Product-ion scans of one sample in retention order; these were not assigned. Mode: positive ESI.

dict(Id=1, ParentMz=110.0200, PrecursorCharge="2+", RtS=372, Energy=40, peaks=[(87.0040, 100), (113.9635, 23), (96.0095, 22), (131.9740, 22), (56.9651, 11), (88.0231, 9), (79.0180, 8), (76.5151, 6), (87.5056, 5), (67.5100, 5)])

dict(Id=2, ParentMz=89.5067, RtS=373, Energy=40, peaks=[(56.9651, 100), (79.0179, 10), (87.0040, 5), (74.9754, 2), (72.9372, 2), (72.0809, 1), (70.0124, 1)])

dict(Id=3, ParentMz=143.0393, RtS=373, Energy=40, peaks=[(84.9597, 100), (102.9704, 27), (120.0234, 17), (56.9651, 13), (120.9807, 13), (97.0077, 12), (88.0232, 6), (79.0179, 5), (72.9370, 3), (78.9970, 3)])

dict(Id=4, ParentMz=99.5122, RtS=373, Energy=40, peaks=[(56.9651, 100), (88.0231, 30), (87.0040, 25), (79.0180, 17), (96.0095, 8), (86.0183, 7), (72.9370, 5), (77.0127, 4), (88.0043, 4), (97.0096, 2)])

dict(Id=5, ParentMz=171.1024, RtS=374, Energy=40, peaks=[(126.1005, 100), (109.0744, 13), (125.0978, 5), (99.0898, 3), (113.0691, 2), (137.0694, 2), (85.0745, 2)])

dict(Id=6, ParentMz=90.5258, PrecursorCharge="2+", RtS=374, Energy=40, peaks=[(56.9651, 100), (76.5152, 56), (67.5100, 47), (88.0234, 10), (85.5206, 8), (79.0179, 8), (58.5048, 7)])

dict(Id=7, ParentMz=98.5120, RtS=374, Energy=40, peaks=[(87.0040, 100), (56.9651, 71), (96.0094, 22), (88.0231, 20), (79.0178, 15), (72.9372, 14), (90.9477, 13), (97.0092, 4), (71.0492, 4), (77.9986, 4)])

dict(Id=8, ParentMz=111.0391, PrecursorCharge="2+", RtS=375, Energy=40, peaks=[(87.0040, 100), (56.9651, 75), (88.0232, 66), (76.5151, 53), (79.0180, 45), (96.0095, 32), (97.0096, 31), (113.9634, 30), (85.5206, 28), (131.9739, 28)])

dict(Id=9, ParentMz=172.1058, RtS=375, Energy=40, peaks=[(126.1006, 100), (109.0745, 15), (113.0691, 2), (99.0898, 2), (85.0745, 2), (137.0695, 2), (125.0976, 2), (172.1061, 2)])

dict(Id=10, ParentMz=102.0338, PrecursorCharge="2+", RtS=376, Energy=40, peaks=[(56.9651, 100), (67.5100, 51), (76.5151, 49), (88.0232, 34), (79.0179, 30), (58.5049, 8), (85.5206, 5), (70.0126, 4), (97.0287, 4), (74.0965, 2)])

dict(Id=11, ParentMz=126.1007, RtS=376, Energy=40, peaks=[(84.9597, 100), (126.1006, 72), (109.0745, 34), (56.9651, 20), (102.9703, 16), (120.9807, 6), (99.0898, 5), (97.0744, 1)])

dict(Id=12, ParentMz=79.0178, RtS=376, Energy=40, peaks=[(56.9651, 100), (76.5152, 42), (67.5100, 37), (58.5048, 5), (74.9754, 2), (79.0179, 2)])

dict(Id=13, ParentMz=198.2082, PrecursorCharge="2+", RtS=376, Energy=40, peaks=[(58.0655, 100), (140.1432, 25), (256.2735, 11), (174.9848, 7), (125.0022, 6), (84.0808, 3), (98.0963, 3), (126.1273, 2), (55.0545, 2), (59.0687, 2)])

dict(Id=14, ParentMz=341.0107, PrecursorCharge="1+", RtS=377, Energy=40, peaks=[(201.0069, 100), (199.9985, 49), (56.9651, 41), (182.9955, 26), (219.0181, 24), (218.0099, 20), (181.9880, 14), (294.9797, 12), (215.0217, 11), (233.0321, 4)])

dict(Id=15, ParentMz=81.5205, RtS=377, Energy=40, peaks=[(56.9651, 100), (71.0290, 12), (79.0178, 3), (74.9754, 3), (60.9580, 2)])

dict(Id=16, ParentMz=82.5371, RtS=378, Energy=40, peaks=[(71.0291, 100), (56.9651, 100), (80.0345, 55), (60.0216, 6), (55.0544, 6)])

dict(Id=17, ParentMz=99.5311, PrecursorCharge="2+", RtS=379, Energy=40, peaks=[(56.9651, 100), (76.5151, 56), (88.0231, 38), (67.5100, 33), (87.0040, 31), (79.0179, 23), (113.9634, 19), (85.5207, 17), (131.9738, 11), (96.0091, 8)])

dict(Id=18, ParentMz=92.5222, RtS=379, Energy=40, peaks=[(60.9580, 100), (56.9651, 17), (58.9610, 15), (90.0194, 5), (81.0144, 5), (59.9611, 3), (74.0599, 3)])

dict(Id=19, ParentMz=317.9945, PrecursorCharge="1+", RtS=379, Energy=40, peaks=[(201.0067, 100), (199.9983, 53), (56.9651, 43), (182.9960, 30), (219.0174, 27), (181.9897, 17), (218.0100, 13), (294.9799, 8), (233.0343, 5), (312.9894, 5)])

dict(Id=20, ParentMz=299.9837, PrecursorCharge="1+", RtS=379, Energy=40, peaks=[(201.0059, 100), (199.9987, 93), (56.9651, 44), (219.0168, 37), (214.9929, 24), (156.8456, 24), (112.0659, 22)])

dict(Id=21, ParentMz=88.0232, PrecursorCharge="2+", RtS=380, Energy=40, peaks=[(56.9651, 100), (76.5151, 46), (67.5100, 29), (70.0652, 17), (85.5206, 10), (88.0233, 9), (77.0127, 5), (58.5048, 5), (86.0180, 4), (79.0179, 4)])

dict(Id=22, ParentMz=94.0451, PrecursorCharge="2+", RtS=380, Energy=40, peaks=[(71.0291, 100), (80.0343, 44), (59.5213, 19), (68.5266, 14), (71.5297, 12), (80.5349, 8), (72.0279, 7), (100.0242, 5), (50.5162, 3), (62.0237, 3)])

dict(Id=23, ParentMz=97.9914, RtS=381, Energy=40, peaks=[(87.0041, 100), (96.0093, 24), (72.9372, 15), (56.9651, 13), (90.9477, 13), (86.0065, 7), (77.9988, 4), (55.9347, 2), (74.9977, 1), (95.0115, 1)])

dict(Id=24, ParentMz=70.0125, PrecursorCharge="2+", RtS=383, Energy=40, peaks=[(56.9651, 100), (76.5151, 42), (67.5099, 40), (58.5050, 8), (77.1170, 5), (130.0234, 5), (50.5712, 5), (108.0923, 5)])

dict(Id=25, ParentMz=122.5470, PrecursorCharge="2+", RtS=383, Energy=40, peaks=[(88.0232, 100), (79.0179, 80), (56.9651, 78), (76.5151, 41), (67.5100, 37), (97.0286, 9), (58.5047, 8), (70.0126, 7), (85.5204, 6), (79.5198, 3)])

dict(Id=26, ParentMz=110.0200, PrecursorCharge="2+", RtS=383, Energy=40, peaks=[(87.0040, 100), (113.9634, 25), (131.9740, 23), (96.0094, 22), (56.9651, 9), (76.5151, 7), (88.0231, 6), (87.5057, 5), (97.0095, 5), (79.0179, 5)])

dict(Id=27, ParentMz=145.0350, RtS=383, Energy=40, peaks=[(122.0191, 100), (84.9597, 56), (97.0076, 29), (102.9703, 15), (56.9650, 9), (120.9807, 8), (78.9970, 7), (99.0033, 5), (121.9661, 5), (60.9869, 3)])

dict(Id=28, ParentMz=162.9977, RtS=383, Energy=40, peaks=[(116.9661, 100), (139.9818, 71), (84.9597, 65), (80.9449, 37), (56.9651, 16), (102.9704, 15), (140.0299, 10), (120.9813, 5), (98.9555, 4), (115.9702, 3)])

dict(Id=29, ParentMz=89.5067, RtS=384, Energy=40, peaks=[(56.9650, 100), (79.0179, 8), (87.0040, 6), (74.9754, 2), (72.9371, 1), (72.0808, 1)])

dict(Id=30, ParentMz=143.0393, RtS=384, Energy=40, peaks=[(84.9597, 100), (102.9704, 27), (120.0234, 22), (97.0077, 18), (56.9651, 16), (120.9806, 15), (88.0232, 8), (79.0178, 6), (78.9970, 3), (138.9913, 3)])

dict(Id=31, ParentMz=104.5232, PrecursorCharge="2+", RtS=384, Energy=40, peaks=[(60.9580, 100), (78.5117, 60), (69.5064, 52), (56.9651, 44), (90.0198, 34), (58.0655, 24), (81.0143, 23), (84.9600, 19), (88.0232, 16), (67.5100, 14)])

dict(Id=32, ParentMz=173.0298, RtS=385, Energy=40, peaks=[(122.0191, 100), (150.0144, 70), (90.9031, 51), (99.0032, 40), (149.9404, 35), (148.9771, 32), (126.1007, 23), (125.9611, 18), (97.0078, 17), (71.9295, 12)])

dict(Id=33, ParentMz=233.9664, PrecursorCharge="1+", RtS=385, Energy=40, peaks=[(58.0655, 100), (84.9601, 43), (92.0890, 25), (59.9586, 25), (128.9142, 23), (92.0760, 22)])

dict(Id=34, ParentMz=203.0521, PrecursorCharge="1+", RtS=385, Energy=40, peaks=[(100.2015, 100), (83.7708, 97), (159.5593, 92)])

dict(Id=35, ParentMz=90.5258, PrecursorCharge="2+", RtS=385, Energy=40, peaks=[(56.9651, 100), (76.5152, 52), (67.5100, 41), (88.0232, 10), (85.5205, 10), (58.5049, 8), (79.0179, 7)])

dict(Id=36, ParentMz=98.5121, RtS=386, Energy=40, peaks=[(87.0040, 100), (56.9651, 67), (96.0093, 22), (88.0231, 21), (72.9371, 18), (79.0179, 16), (90.9479, 10), (97.0095, 6), (86.0065, 4), (77.9987, 4)])

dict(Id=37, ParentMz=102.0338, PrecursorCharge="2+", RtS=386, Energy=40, peaks=[(56.9651, 100), (76.5152, 49), (67.5100, 43), (88.0231, 40), (79.0179, 28), (85.5205, 7), (58.5048, 7), (97.0285, 4), (70.0125, 3), (59.0607, 2)])

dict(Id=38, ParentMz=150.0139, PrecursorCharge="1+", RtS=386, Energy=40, peaks=[(122.0191, 100), (99.0033, 55), (150.0145, 53), (97.0078, 19), (125.9609, 14), (105.0032, 10), (71.9293, 5), (128.0194, 5), (100.0241, 5), (107.9504, 4)])

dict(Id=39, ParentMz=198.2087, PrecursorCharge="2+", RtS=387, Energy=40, peaks=[(58.0655, 100), (140.1432, 29), (256.2741, 12), (125.0023, 10), (174.9847, 10), (59.0687, 5), (126.1278, 2), (143.1549, 2), (97.0078, 2), (84.0809, 2)])

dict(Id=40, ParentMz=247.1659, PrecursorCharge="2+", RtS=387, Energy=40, peaks=[(124.0868, 100), (169.0321, 8), (57.0708, 7), (102.7309, 7), (139.0849, 7), (50.7198, 7), (85.4498, 7), (107.5561, 7), (111.0300, 7), (157.1065, 7)])

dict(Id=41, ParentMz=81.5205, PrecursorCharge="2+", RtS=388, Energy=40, peaks=[(56.9651, 100), (76.5151, 68), (67.5100, 46), (71.0290, 14), (85.5203, 11), (59.5214, 6), (58.5048, 4), (68.5267, 4), (79.0180, 1), (88.0232, 1)])

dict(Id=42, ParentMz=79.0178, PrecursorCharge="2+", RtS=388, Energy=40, peaks=[(56.9651, 100), (76.5152, 43), (67.5100, 36), (85.5204, 8), (58.5048, 4), (79.0178, 3), (88.0232, 3), (74.9754, 2)])

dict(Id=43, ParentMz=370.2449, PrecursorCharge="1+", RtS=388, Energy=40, peaks=[(124.0869, 100), (97.9178, 6), (57.0686, 5), (115.9239, 5), (136.1120, 5)])

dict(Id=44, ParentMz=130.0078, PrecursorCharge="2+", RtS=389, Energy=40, peaks=[(87.0041, 100), (97.0078, 52), (96.0093, 30), (131.9742, 24), (113.9634, 14), (190.9623, 14), (125.9609, 12), (172.9521, 11), (84.0443, 10), (88.9524, 10)])

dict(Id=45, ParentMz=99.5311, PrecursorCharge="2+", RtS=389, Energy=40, peaks=[(56.9651, 100), (76.5151, 69), (87.0040, 31), (88.0233, 31), (67.5100, 29), (79.0177, 22), (85.5207, 20), (113.9632, 19), (58.5049, 10), (131.9741, 10)])

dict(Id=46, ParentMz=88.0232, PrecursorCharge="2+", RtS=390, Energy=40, peaks=[(56.9651, 100), (76.5151, 52), (67.5100, 27), (70.0652, 19), (85.5205, 16), (88.0234, 11), (60.0447, 7), (79.0177, 7), (86.0065, 4), (71.0128, 2)])

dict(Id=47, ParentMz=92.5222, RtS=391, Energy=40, peaks=[(60.9580, 100), (56.9651, 13), (90.0197, 12), (58.9612, 6), (71.0290, 4), (84.9597, 4), (59.9612, 3), (81.0145, 3)])

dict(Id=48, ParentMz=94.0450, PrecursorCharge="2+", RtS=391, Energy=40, peaks=[(71.0291, 100), (80.0344, 40), (59.5214, 21), (71.5297, 15), (68.5265, 14), (80.5351, 7), (72.0279, 7), (100.0243, 4), (62.0240, 4), (50.5161, 3)])

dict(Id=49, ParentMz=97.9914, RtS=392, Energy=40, peaks=[(87.0040, 100), (96.0095, 15), (72.9372, 13), (90.9476, 13), (56.9651, 11), (86.0065, 8), (77.9987, 5), (55.9347, 1)])

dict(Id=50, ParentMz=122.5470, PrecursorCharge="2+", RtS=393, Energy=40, peaks=[(88.0231, 100), (56.9650, 84), (79.0179, 69), (76.5151, 45), (67.5100, 35), (97.0285, 10), (85.5206, 7), (58.5048, 6), (70.0126, 6), (79.5197, 4)])

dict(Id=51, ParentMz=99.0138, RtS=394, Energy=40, peaks=[(56.9651, 100), (87.0040, 66), (88.0232, 37), (79.0179, 23), (96.0092, 14), (72.9372, 11), (90.9477, 8), (97.0092, 3), (77.9986, 3), (60.0447, 2)])

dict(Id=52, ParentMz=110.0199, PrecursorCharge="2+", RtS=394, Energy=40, peaks=[(87.0040, 100), (96.0095, 28), (113.9634, 27), (131.9740, 24), (76.5151, 7), (56.9651, 7), (88.0230, 6), (87.5056, 6), (97.0095, 6), (79.0179, 5)])

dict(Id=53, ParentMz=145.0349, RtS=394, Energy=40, peaks=[(122.0191, 100), (84.9597, 43), (97.0077, 30), (102.9703, 11), (78.9970, 7), (56.9651, 7), (120.9808, 7), (99.0031, 5), (60.9869, 4), (121.9662, 4)])

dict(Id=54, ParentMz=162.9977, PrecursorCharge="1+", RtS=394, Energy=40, peaks=[(116.9662, 100), (139.9822, 74), (84.9598, 49), (80.9451, 33), (102.9705, 18), (98.9556, 13), (140.0298, 10), (56.9651, 10), (120.9802, 5), (135.0070, 3)])

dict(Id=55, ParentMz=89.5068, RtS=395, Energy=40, peaks=[(56.9651, 100), (79.0179, 9), (87.0040, 6), (74.9754, 3), (72.9372, 1), (72.0807, 1)])

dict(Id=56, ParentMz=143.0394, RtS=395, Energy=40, peaks=[(84.9597, 100), (120.0234, 26), (102.9704, 25), (97.0077, 19), (56.9651, 15), (120.9807, 14), (88.0232, 12), (79.0178, 7), (126.0911, 4), (78.9970, 4)])

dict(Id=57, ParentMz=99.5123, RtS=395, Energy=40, peaks=[(56.9651, 100), (87.0040, 31), (88.0231, 27), (79.0177, 16), (77.0127, 8), (96.0091, 8), (97.0095, 4), (72.9371, 4), (86.0180, 3), (90.9477, 2)])

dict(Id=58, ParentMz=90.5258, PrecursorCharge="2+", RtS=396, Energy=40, peaks=[(56.9651, 100), (76.5152, 49), (67.5100, 41), (88.0233, 11), (85.5206, 9), (79.0179, 8), (58.5049, 7)])

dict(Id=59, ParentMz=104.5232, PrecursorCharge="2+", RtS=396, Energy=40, peaks=[(60.9580, 100), (78.5117, 52), (69.5064, 47), (90.0199, 42), (81.0144, 36), (56.9651, 29), (58.0654, 22), (84.9600, 16), (87.5170, 12), (60.0810, 11)])

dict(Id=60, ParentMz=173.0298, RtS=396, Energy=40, peaks=[(122.0191, 100), (150.0142, 78), (90.9032, 52), (99.0032, 52), (148.9769, 38), (149.9404, 34), (125.9608, 21), (71.9295, 16), (97.0077, 13), (107.9508, 12)])

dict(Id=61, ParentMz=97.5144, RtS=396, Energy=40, peaks=[(87.0041, 100), (56.9651, 29), (96.0096, 25), (86.0064, 15), (72.9371, 15), (90.9478, 13), (56.0497, 3), (95.0114, 3), (77.9987, 2), (74.9973, 2)])

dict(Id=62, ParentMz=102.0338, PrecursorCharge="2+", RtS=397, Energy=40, peaks=[(56.9651, 100), (76.5152, 51), (67.5100, 42), (88.0233, 35), (79.0179, 23), (58.5048, 10), (85.5205, 10), (97.0285, 4), (70.0126, 3), (60.0447, 2)])

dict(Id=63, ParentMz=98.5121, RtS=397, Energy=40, peaks=[(87.0040, 100), (56.9651, 60), (96.0095, 24), (72.9372, 18), (88.0231, 17), (90.9476, 12), (79.0179, 10), (77.9989, 5), (86.0063, 5), (97.0096, 5)])

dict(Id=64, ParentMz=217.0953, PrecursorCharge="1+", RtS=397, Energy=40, peaks=[(173.1077, 100), (157.0259, 89), (158.0840, 84), (145.0765, 68), (72.0811, 64), (144.0813, 59), (194.9428, 59), (139.9469, 50)])

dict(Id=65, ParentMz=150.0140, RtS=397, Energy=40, peaks=[(122.0193, 100), (150.0141, 56), (99.0033, 51), (97.0076, 19), (105.0033, 12), (100.0244, 12), (56.9651, 12), (128.0192, 10), (125.9610, 6), (71.9295, 5)])

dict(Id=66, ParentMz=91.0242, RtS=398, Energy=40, peaks=[(56.9651, 100), (88.0233, 8), (79.0178, 7)])

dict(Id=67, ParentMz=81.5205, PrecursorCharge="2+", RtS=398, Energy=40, peaks=[(56.9651, 100), (76.5151, 56), (67.5100, 39), (85.5206, 10), (71.0293, 8), (58.5048, 5), (68.5265, 2), (59.5213, 2), (60.9578, 1), (79.0180, 1)])

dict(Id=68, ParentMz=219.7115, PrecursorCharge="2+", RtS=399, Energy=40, peaks=[(58.0655, 100), (140.1432, 28), (90.0548, 14), (256.2738, 13), (299.2802, 8), (184.0968, 3), (172.9522, 3), (202.1076, 3), (72.0443, 3), (116.0342, 3)])

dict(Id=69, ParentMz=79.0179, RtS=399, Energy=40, peaks=[(56.9651, 100), (76.5153, 45), (67.5100, 41), (58.5049, 7), (79.0180, 3), (74.9757, 3), (61.0400, 2)])

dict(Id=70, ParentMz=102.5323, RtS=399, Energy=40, peaks=[(56.9651, 100), (88.0232, 29), (79.0179, 28), (97.0285, 3), (70.0124, 3), (68.0118, 2), (60.0448, 2), (74.9755, 2), (61.0398, 2), (77.0170, 1)])

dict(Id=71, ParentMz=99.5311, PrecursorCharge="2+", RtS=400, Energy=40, peaks=[(56.9651, 100), (76.5151, 66), (67.5100, 41), (88.0232, 36), (87.0039, 35), (79.0178, 22), (113.9636, 20), (85.5206, 19), (131.9741, 12), (96.0091, 9)])

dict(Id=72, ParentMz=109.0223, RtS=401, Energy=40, peaks=[(87.0040, 100), (96.0095, 23), (86.0065, 10), (72.9372, 6), (90.9476, 4), (77.9986, 4), (95.0119, 2)])

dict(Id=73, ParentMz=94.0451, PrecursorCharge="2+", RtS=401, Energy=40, peaks=[(71.0291, 100), (80.0346, 43), (59.5213, 21), (68.5266, 13), (71.5297, 12), (72.0280, 8), (80.5350, 7), (100.0243, 5), (81.0333, 4), (82.5370, 3)])

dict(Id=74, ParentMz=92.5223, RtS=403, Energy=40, peaks=[(60.9580, 100), (56.9650, 14), (58.9610, 13), (81.0144, 12), (90.0195, 5)])

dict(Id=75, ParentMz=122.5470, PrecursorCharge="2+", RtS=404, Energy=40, peaks=[(88.0231, 100), (56.9651, 87), (79.0179, 72), (76.5151, 44), (67.5100, 40), (97.0285, 10), (58.5048, 8), (70.0126, 6), (85.5206, 6), (88.5250, 4)])

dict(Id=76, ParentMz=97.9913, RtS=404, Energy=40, peaks=[(87.0040, 100), (96.0093, 24), (72.9371, 20), (56.9651, 17), (90.9478, 14), (77.9989, 6), (86.0065, 6), (74.9978, 4), (55.9346, 2), (56.0498, 2)])

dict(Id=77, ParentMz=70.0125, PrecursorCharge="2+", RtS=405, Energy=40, peaks=[(56.9651, 100), (76.5153, 53), (67.5100, 17), (110.3537, 8)])

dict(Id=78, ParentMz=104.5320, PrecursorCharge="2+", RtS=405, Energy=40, peaks=[(60.9580, 100), (78.5117, 56), (69.5065, 53), (81.0144, 33), (56.9652, 31), (90.0196, 26), (58.0655, 21), (84.9595, 18), (91.0100, 13), (88.0232, 6)])

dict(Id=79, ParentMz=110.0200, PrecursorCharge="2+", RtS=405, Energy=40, peaks=[(87.0040, 100), (113.9635, 28), (131.9740, 21), (96.0095, 20), (56.9651, 8), (76.5151, 7), (97.0095, 5), (77.9986, 5), (88.0231, 5), (87.5059, 5)])

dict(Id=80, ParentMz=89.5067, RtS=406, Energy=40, peaks=[(56.9651, 100), (79.0179, 9), (87.0040, 5), (74.9754, 3), (72.0808, 2), (72.9371, 1)])

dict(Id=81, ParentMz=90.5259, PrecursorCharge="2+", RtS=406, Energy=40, peaks=[(56.9651, 100), (76.5151, 50), (67.5100, 49), (79.0178, 12), (88.0231, 10), (58.5049, 9), (85.5204, 8), (97.0286, 1), (77.0168, 1)])

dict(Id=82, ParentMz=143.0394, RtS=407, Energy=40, peaks=[(84.9597, 100), (120.0235, 29), (102.9701, 24), (97.0078, 22), (56.9651, 16), (120.9808, 14), (88.0231, 8), (79.0180, 6), (78.9970, 3), (138.9907, 3)])

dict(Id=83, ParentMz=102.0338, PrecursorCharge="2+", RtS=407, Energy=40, peaks=[(56.9651, 100), (76.5152, 51), (67.5100, 44), (88.0231, 35), (79.0179, 24), (58.5048, 9), (85.5205, 7), (97.0284, 4), (60.0447, 2), (59.0606, 2)])

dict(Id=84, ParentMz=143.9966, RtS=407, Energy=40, peaks=[(84.9597, 100), (122.0192, 32), (102.9704, 26), (97.0077, 19), (56.9651, 17), (120.0233, 13), (120.9806, 13), (88.0232, 10), (79.0178, 5), (78.9970, 5)])

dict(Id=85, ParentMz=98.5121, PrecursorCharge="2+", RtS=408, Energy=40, peaks=[(87.0040, 100), (56.9651, 59), (113.9634, 54), (131.9740, 33), (76.5151, 32), (96.0094, 31), (67.5100, 23), (88.0231, 18), (72.9370, 14), (90.9479, 12)])

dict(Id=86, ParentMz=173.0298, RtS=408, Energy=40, peaks=[(122.0194, 100), (150.0143, 70), (99.0035, 40), (90.9032, 37), (148.9768, 35), (125.9607, 29), (149.9402, 28), (97.0077, 17), (107.9508, 15), (71.9295, 14)])

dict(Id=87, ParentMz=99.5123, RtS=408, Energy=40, peaks=[(56.9651, 100), (87.0040, 33), (88.0231, 23), (79.0177, 18), (72.9374, 9), (96.0095, 8), (77.0129, 7), (90.9481, 5), (97.0096, 4), (71.0494, 3)])

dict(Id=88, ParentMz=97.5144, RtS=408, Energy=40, peaks=[(87.0040, 100), (56.9651, 34), (96.0094, 21), (86.0064, 15), (72.9374, 15), (56.0497, 12), (90.9477, 9), (77.9987, 3), (55.9348, 3), (74.9979, 2)])

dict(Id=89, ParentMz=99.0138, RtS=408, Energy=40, peaks=[(56.9651, 100), (87.0041, 65), (88.0232, 31), (79.0177, 15), (96.0095, 14), (72.9372, 13), (97.0095, 8), (90.9477, 5), (97.0282, 3), (77.0130, 3)])

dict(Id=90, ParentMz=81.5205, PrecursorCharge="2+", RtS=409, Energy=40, peaks=[(56.9651, 100), (76.5151, 54), (67.5101, 31), (85.5204, 13), (71.0292, 8), (58.5048, 5), (68.5265, 3), (79.0179, 2), (59.5214, 2), (69.5066, 2)])

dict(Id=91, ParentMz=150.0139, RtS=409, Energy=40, peaks=[(122.0194, 100), (150.0145, 55), (99.0032, 53), (97.0077, 20), (125.9610, 13), (128.0193, 7), (105.0031, 5), (146.0307, 4), (118.0348, 4), (107.9508, 4)])

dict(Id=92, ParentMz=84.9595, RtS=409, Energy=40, peaks=[(56.0498, 100), (56.9652, 88), (68.0244, 47), (84.9597, 19), (57.0338, 10)])

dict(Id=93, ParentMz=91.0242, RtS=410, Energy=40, peaks=[(56.9651, 100), (88.0232, 9), (79.0177, 6), (77.0171, 1)])

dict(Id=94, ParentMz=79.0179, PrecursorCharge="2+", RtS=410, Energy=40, peaks=[(56.9651, 100), (76.5151, 50), (67.5101, 30), (85.5205, 10), (88.0229, 4), (74.9754, 3), (61.0398, 2), (60.0447, 1), (58.5050, 1)])

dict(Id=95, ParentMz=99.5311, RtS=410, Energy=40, peaks=[(56.9651, 100), (87.0040, 41), (88.0233, 30), (79.0177, 15), (72.9370, 5), (97.0096, 5), (96.0095, 4), (90.9474, 3), (77.0129, 3), (83.0125, 3)])

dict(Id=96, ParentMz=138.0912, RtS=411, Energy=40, peaks=[(138.0913, 100), (56.9651, 91), (55.9348, 12), (115.9698, 5), (114.9710, 5), (86.8845, 2)])

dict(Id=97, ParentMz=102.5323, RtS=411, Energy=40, peaks=[(56.9651, 100), (88.0233, 30), (79.0179, 25), (97.0285, 4), (61.0399, 2), (60.0447, 2), (70.0126, 2), (74.9756, 1), (77.0171, 1)])

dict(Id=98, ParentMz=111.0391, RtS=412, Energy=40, peaks=[(87.0041, 100), (56.9652, 51), (88.0233, 40), (96.0096, 29), (97.0095, 28), (79.0177, 19), (88.0040, 14), (77.0127, 12), (72.9370, 10), (86.0180, 9)])

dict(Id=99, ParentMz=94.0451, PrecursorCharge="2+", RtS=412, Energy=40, peaks=[(71.0291, 100), (80.0344, 58), (59.5213, 24), (68.5265, 16), (71.5297, 14), (72.0279, 7), (80.5352, 7), (118.0349, 5), (69.0268, 4), (100.0242, 4)])

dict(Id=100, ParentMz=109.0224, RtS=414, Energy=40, peaks=[(87.0040, 100), (96.0095, 23), (86.0065, 11), (72.9372, 6), (77.9985, 4), (90.9476, 3), (95.0117, 2)])

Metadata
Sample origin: Canis lupus familiaris
Instrument: Thermo Q Exactive Orbitrap
Material: serum
Run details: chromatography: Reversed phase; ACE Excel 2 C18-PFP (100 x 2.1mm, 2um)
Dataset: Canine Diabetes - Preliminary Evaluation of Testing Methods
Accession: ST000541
